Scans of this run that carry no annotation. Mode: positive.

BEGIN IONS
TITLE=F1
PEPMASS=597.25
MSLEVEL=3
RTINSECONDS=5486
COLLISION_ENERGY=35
484.1890 100
286.1960 81
165.5412 76
312.2831 68
338.1673 46
512.2672 45
449.4179 14
END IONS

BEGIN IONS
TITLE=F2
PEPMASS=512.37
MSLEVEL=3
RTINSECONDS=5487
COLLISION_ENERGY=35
494.1072 100
470.0535 79
427.2410 65
484.3594 59
209.3301 49
400.3203 28
END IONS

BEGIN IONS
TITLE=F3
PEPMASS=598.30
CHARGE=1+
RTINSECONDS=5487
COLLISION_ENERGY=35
512.2833 100
312.1923 36
513.2853 32
286.2617 28
484.2803 14
427.1885 11
227.1179 8
313.2552 8
485.2958 5
201.0074 5
338.3085 5
399.2178 4
287.2478 4
449.4459 4
428.2185 3
383.2512 2
339.3727 2
390.1777 2
END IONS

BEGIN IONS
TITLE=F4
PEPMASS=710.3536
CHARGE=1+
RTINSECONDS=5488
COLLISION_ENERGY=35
597.2648 100
598.3383 66
312.1665 4
286.1959 2
END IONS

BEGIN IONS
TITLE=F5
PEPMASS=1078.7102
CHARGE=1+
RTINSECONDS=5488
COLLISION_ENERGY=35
858.4442 100
597.2469 67
481.5106 20
END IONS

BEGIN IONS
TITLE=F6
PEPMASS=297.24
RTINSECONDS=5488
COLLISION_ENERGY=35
279.1738 100
261.2991 4
239.1011 2
243.1544 2
END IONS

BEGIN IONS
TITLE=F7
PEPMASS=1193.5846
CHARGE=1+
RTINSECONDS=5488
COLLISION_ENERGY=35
597.1609 100
765.0548 8
882.6848 8
751.7722 2
END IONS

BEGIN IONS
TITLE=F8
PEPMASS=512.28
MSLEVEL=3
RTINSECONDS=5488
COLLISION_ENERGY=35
427.1824 100
484.2648 41
399.3039 31
390.2990 16
494.4067 14
383.2355 10
409.1566 10
385.3069 10
336.2705 8
305.3250 8
429.3465 7
277.2659 7
371.3552 6
468.4407 6
279.2699 5
359.0668 4
372.3967 4
381.2205 4
298.1552 4
324.2392 3
239.2751 3
350.6486 3
END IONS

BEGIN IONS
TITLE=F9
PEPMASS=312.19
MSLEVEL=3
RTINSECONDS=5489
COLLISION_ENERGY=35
227.0535 100
112.0331 9
164.1241 4
229.2021 4
197.1663 2
END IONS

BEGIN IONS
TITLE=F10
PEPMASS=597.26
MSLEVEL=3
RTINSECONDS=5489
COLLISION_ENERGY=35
512.3515 100
312.2747 45
286.1909 40
484.3219 23
427.1536 16
227.0945 13
338.4184 9
468.3564 6
359.0129 5
444.3817 5
514.3132 4
449.3677 4
383.1282 4
201.1059 4
310.3699 3
470.4709 3
225.2000 3
253.2680 2
399.1232 2
336.3609 2
209.2300 2
END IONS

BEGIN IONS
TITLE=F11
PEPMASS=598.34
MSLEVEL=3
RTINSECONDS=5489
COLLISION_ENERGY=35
513.3260 100
512.2271 96
312.1588 50
286.1057 38
313.2362 37
485.3340 28
484.2203 21
287.1803 20
227.0997 17
428.2336 13
427.3042 11
399.1761 8
201.0938 8
364.0886 8
338.2853 7
228.1483 7
400.2456 6
339.1562 6
449.4353 5
468.4015 5
390.2679 5
494.0541 4
END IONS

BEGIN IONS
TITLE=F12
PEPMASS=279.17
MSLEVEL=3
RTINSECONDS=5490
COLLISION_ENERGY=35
261.1735 100
243.2561 57
193.0985 18
172.9953 11
221.0736 11
223.1697 10
183.1257 8
122.9732 8
109.0733 8
168.9397 7
151.1342 7
195.0600 7
209.1251 7
187.2239 7
203.2278 7
175.0820 7
133.1185 6
237.1483 6
135.0511 6
95.0722 6
165.0441 6
161.1285 5
END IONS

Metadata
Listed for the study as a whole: food metagenome, blank sample
Instrument: LTQ-FT (Thermo Fisher Scientific)
Sample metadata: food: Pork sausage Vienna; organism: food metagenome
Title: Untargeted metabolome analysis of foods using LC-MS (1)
